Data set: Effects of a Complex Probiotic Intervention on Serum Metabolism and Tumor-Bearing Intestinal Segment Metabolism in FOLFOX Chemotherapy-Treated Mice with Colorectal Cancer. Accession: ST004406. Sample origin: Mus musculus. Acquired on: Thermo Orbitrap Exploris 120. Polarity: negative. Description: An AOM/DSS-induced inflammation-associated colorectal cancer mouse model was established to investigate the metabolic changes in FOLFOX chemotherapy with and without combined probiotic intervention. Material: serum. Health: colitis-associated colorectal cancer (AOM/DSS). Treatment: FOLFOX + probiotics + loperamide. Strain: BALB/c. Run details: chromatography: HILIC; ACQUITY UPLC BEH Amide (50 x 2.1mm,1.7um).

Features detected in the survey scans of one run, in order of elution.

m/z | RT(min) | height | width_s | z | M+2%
643.287 | 2.45 | 5.4e5 | 3 | - | -
367.104 | 2.45 | 2.4e5 | 9 | 1 | -
465.143 | 2.45 | 2.2e5 | 3 | - | -
261.087 | 2.45 | 1.6e5 | 3 | 1 | -
236.078 | 2.45 | 7.1e4 | 4 | - | -
299.074 | 2.45 | 4.2e4 | 5 | - | -
325.076 | 2.45 | 3.7e4 | 11 | - | -
116.972 | 2.45 | 3.1e4 | 18 | - | -
130.050 | 2.46 | 7.3e5 | 4 | 1 | -
253.092 | 2.46 | 5.6e5 | 4 | 1 | -
101.024 | 2.46 | 4.2e5 | 7 | - | -
193.071 | 2.46 | 3.4e5 | 4 | - | -
701.290 | 2.46 | 2.7e5 | 3 | - | -
704.264 | 2.46 | 2.6e5 | 3 | - | -
622.304 | 2.46 | 2.4e5 | 4 | - | -
132.867 | 2.46 | 2.3e5 | 24 | - | -
134.865 | 2.46 | 1.9e5 | 26 | - | -
88.040 | 2.46 | 1.8e5 | 4 | - | -
255.159 | 2.46 | 1.3e5 | 8 | 1 | -
291.088 | 2.46 | 1.2e5 | 3 | - | -
384.184 | 2.46 | 1.1e5 | 3 | - | -
336.071 | 2.46 | 9.1e4 | 3 | - | -
202.108 | 2.46 | 8.0e4 | 4 | - | -
412.182 | 2.46 | 5.1e4 | 3 | - | -
229.007 | 2.46 | 4.6e4 | 8 | - | -
229.048 | 2.46 | 3.7e4 | 4 | - | -
480.118 | 2.46 | 3.3e4 | 5 | - | -
599.318 | 2.47 | 9.5e5 | 3 | 1 | -
598.306 | 2.47 | 2.5e5 | 2 | - | -
459.092 | 2.47 | 1.1e5 | 3 | - | -
223.169 | 2.47 | 8.0e4 | 4 | - | -
261.007 | 2.47 | 6.3e4 | 6 | - | -
539.240 | 2.47 | 5.7e4 | 2 | - | -
117.055 | 2.47 | 5.6e4 | 5 | - | -
170.833 | 2.47 | 4.5e4 | 12 | - | -
270.109 | 2.47 | 4.3e4 | 3 | - | -
188.092 | 2.47 | 3.8e4 | 4 | - | -
429.081 | 2.49 | 3.8e5 | 4 | 1 | -
642.289 | 2.49 | 1.4e5 | 2 | - | -
492.077 | 2.49 | 1.4e5 | 3 | - | -
515.240 | 2.49 | 8.5e4 | 4 | - | -
217.877 | 2.49 | 2.9e4 | 8 | - | -
647.317 | 2.51 | 2.1e5 | 2 | - | -
568.266 | 2.51 | 1.3e5 | 4 | - | -
544.266 | 2.52 | 2.8e5 | 4 | 1 | -
136.863 | 2.52 | 8.3e4 | 16 | - | -
197.807 | 2.52 | 8.3e4 | 4 | - | -
247.075 | 2.52 | 7.8e4 | 4 | - | -
524.298 | 2.52 | 7.2e4 | 4 | - | -
311.185 | 2.52 | 3.6e4 | 3 | - | -
169.833 | 2.52 | 3.2e4 | 5 | - | -
172.830 | 2.52 | 3.2e4 | 10 | - | -
103.035 | 2.54 | 1.7e6 | 14 | - | -
701.290 | 2.54 | 6.9e5 | 3 | - | -
109.040 | 2.54 | 6.1e5 | 23 | 1 | -
327.216 | 2.54 | 5.4e5 | 3 | 1 | -
803.309 | 2.54 | 4.8e5 | 2 | - | -
704.264 | 2.54 | 4.4e5 | 3 | - | -
717.263 | 2.54 | 3.9e5 | 4 | - | -
212.023 | 2.54 | 3.4e5 | 3 | - | -
314.064 | 2.54 | 2.9e5 | 14 | - | -
139.026 | 2.54 | 2.7e5 | 3 | - | -
102.038 | 2.54 | 2.7e5 | 12 | - | -
165.005 | 2.54 | 2.5e5 | 3 | - | -
140.010 | 2.54 | 2.3e5 | 3 | - | -
401.180 | 2.54 | 1.9e5 | 4 | - | -
395.099 | 2.54 | 1.8e5 | 3 | - | -
267.993 | 2.54 | 1.7e5 | 5 | - | -
96.020 | 2.54 | 1.7e5 | 3 | - | -
184.012 | 2.54 | 1.7e5 | 3 | - | -
194.905 | 2.54 | 1.5e5 | 4 | - | -
241.216 | 2.54 | 1.4e5 | 61 | 1 | -
283.067 | 2.54 | 1.2e5 | 4 | - | -
95.025 | 2.54 | 1.1e5 | 11 | - | -
122.975 | 2.54 | 9.0e4 | 5 | - | -
341.109 | 2.54 | 9.0e4 | 3 | - | -
316.061 | 2.54 | 8.7e4 | 14 | - | -
208.028 | 2.54 | 8.5e4 | 3 | - | -
97.004 | 2.54 | 7.9e4 | 3 | - | -
207.138 | 2.54 | 6.5e4 | 3 | - | -
286.140 | 2.54 | 6.1e4 | 6 | - | -
157.036 | 2.54 | 6.1e4 | 6 | - | -
162.022 | 2.54 | 5.9e4 | 10 | - | -
299.185 | 2.54 | 5.7e4 | 4 | - | -
205.028 | 2.54 | 5.5e4 | 4 | - | -
229.064 | 2.54 | 5.1e4 | 4 | - | -
404.994 | 2.54 | 5.1e4 | 3 | - | -
251.128 | 2.54 | 4.9e4 | 3 | - | -
127.897 | 2.54 | 4.8e4 | 35 | - | -
283.966 | 2.54 | 4.4e4 | 4 | - | -
440.177 | 2.54 | 4.4e4 | 3 | - | -
193.036 | 2.54 | 4.3e4 | 2 | - | -
706.274 | 2.54 | 4.2e4 | 3 | - | -
240.098 | 2.54 | 4.1e4 | 5 | - | -
394.102 | 2.54 | 3.8e4 | 5 | - | -
138.987 | 2.54 | 3.8e4 | 11 | - | -
125.035 | 2.54 | 3.7e4 | 6 | - | -
82.954 | 2.54 | 3.7e4 | 5 | - | -
165.019 | 2.54 | 3.6e4 | 16 | - | -
126.905 | 2.54 | 3.4e4 | 15 | - | -
296.230 | 2.54 | 2.9e4 | 16 | - | -
204.029 | 2.55 | 9.9e5 | 5 | 1 | -
326.087 | 2.55 | 5.0e5 | 3 | 1 | -
160.040 | 2.55 | 5.0e5 | 6 | - | -
75.008 | 2.55 | 4.0e5 | 9 | - | -
358.168 | 2.55 | 3.5e5 | 3 | 1 | -
106.041 | 2.55 | 2.5e5 | 34 | - | -
206.045 | 2.55 | 2.0e5 | 5 | - | -
125.900 | 2.55 | 1.5e5 | 42 | - | -
317.050 | 2.55 | 1.1e5 | 3 | - | -
389.020 | 2.55 | 1.0e5 | 3 | - | -
267.025 | 2.55 | 8.6e4 | 4 | - | -
200.042 | 2.55 | 8.2e4 | 4 | - | -
205.123 | 2.55 | 7.4e4 | 4 | - | -
297.170 | 2.55 | 6.8e4 | 3 | - | -
254.014 | 2.55 | 6.6e4 | 26 | - | -
308.077 | 2.55 | 6.6e4 | 3 | - | -
356.170 | 2.55 | 6.5e4 | 5 | - | -
158.020 | 2.55 | 6.3e4 | 4 | - | -
158.988 | 2.55 | 6.1e4 | 6 | - | -
158.938 | 2.55 | 5.5e4 | 3 | - | -
157.025 | 2.55 | 5.5e4 | 10 | - | -
390.212 | 2.55 | 5.5e4 | 3 | - | -
254.114 | 2.55 | 5.2e4 | 3 | - | -
249.112 | 2.55 | 5.1e4 | 3 | - | -
148.040 | 2.55 | 4.8e4 | 6 | - | -
300.951 | 2.55 | 4.7e4 | 3 | - | -
232.064 | 2.55 | 4.2e4 | 13 | - | -
180.027 | 2.55 | 4.2e4 | 11 | - | -
211.133 | 2.55 | 4.0e4 | 3 | - | -
277.103 | 2.55 | 3.9e4 | 9 | - | -
263.037 | 2.55 | 3.5e4 | 6 | - | -
282.995 | 2.55 | 3.3e4 | 17 | - | -
135.045 | 2.55 | 2.9e4 | 19 | - | -
235.120 | 2.55 | 2.8e4 | 14 | - | -
88.004 | 2.55 | 2.7e4 | 8 | - | -
215.082 | 2.56 | 7.3e5 | 4 | 1 | -
173.026 | 2.56 | 3.9e5 | 4 | - | -
617.271 | 2.56 | 2.5e5 | 3 | - | -
172.029 | 2.56 | 9.7e4 | 4 | - | -
159.010 | 2.56 | 9.4e4 | 3 | - | -
171.092 | 2.56 | 4.8e4 | 3 | - | -
220.031 | 2.56 | 4.3e4 | 4 | - | -
341.083 | 2.57 | 1.3e6 | 10 | 1 | -
497.268 | 2.57 | 1.7e5 | 2 | - | -
266.041 | 2.57 | 9.3e4 | 5 | - | -
264.021 | 2.57 | 3.6e4 | 4 | - | -
98.029 | 2.57 | 3.6e4 | 11 | - | -
98.028 | 2.57 | 3.0e4 | 12 | - | -
325.088 | 2.58 | 9.1e5 | 10 | - | -
203.045 | 2.58 | 6.0e5 | 5 | 1 | -
159.056 | 2.58 | 3.7e5 | 5 | - | -
243.159 | 2.58 | 1.7e5 | 4 | - | -
593.272 | 2.58 | 1.1e5 | 3 | - | -
425.123 | 2.58 | 6.7e4 | 4 | - | -
240.035 | 2.58 | 4.2e4 | 28 | - | -
240.046 | 2.58 | 4.0e4 | 13 | - | -
402.088 | 2.58 | 3.3e4 | 9 | - | -
98.020 | 2.58 | 3.2e4 | 12 | - | -
485.067 | 2.58 | 2.9e4 | 19 | - | -
185.154 | 2.58 | 2.9e4 | 3 | - | -
343.071 | 2.59 | 1.8e6 | 3 | 1 | -
228.083 | 2.59 | 5.7e5 | 3 | - | -
249.048 | 2.59 | 5.7e5 | 3 | - | -
246.074 | 2.59 | 3.7e5 | 4 | - | -
322.060 | 2.59 | 2.7e5 | 3 | 1 | -
569.271 | 2.59 | 2.1e5 | 3 | - | -
146.045 | 2.59 | 2.0e5 | 3 | - | -
262.047 | 2.59 | 1.3e5 | 3 | - | -
217.052 | 2.59 | 8.7e4 | 5 | - | -
204.012 | 2.59 | 6.8e4 | 7 | - | -
165.068 | 2.59 | 6.2e4 | 5 | - | -
87.045 | 2.59 | 5.6e4 | 3 | - | -
330.166 | 2.60 | 1.1e6 | 3 | 1 | -
432.249 | 2.60 | 6.6e5 | 3 | 1 | -
427.171 | 2.60 | 2.0e5 | 4 | - | -
351.131 | 2.60 | 1.8e5 | 3 | - | -
260.077 | 2.60 | 1.3e5 | 7 | - | -
143.991 | 2.60 | 8.4e4 | 9 | - | -
443.166 | 2.60 | 5.9e4 | 3 | - | -
313.113 | 2.60 | 5.0e4 | 6 | - | -
134.047 | 2.60 | 3.9e4 | 19 | - | -
177.990 | 2.60 | 3.5e4 | 6 | - | -
385.160 | 2.61 | 1.9e6 | 3 | 1 | -
103.040 | 2.61 | 9.4e5 | 5 | 1 | -
327.191 | 2.61 | 5.0e5 | 4 | 1 | -
398.265 | 2.61 | 4.0e5 | 3 | 1 | -
278.087 | 2.61 | 3.5e5 | 5 | 1 | -
356.153 | 2.61 | 2.5e5 | 3 | - | -
340.124 | 2.61 | 2.3e5 | 3 | - | -
116.035 | 2.61 | 1.8e5 | 3 | - | -
342.158 | 2.61 | 1.7e5 | 2 | - | -
471.260 | 2.61 | 1.6e5 | 3 | - | -
198.089 | 2.61 | 1.4e5 | 3 | - | -
285.129 | 2.61 | 1.3e5 | 3 | - | -
257.238 | 2.61 | 1.3e5 | 60 | - | -
175.097 | 2.61 | 1.2e5 | 3 | - | -
159.040 | 2.61 | 1.1e5 | 11 | - | -
244.082 | 2.61 | 1.1e5 | 5 | - | -
255.134 | 2.61 | 1.0e5 | 3 | - | -
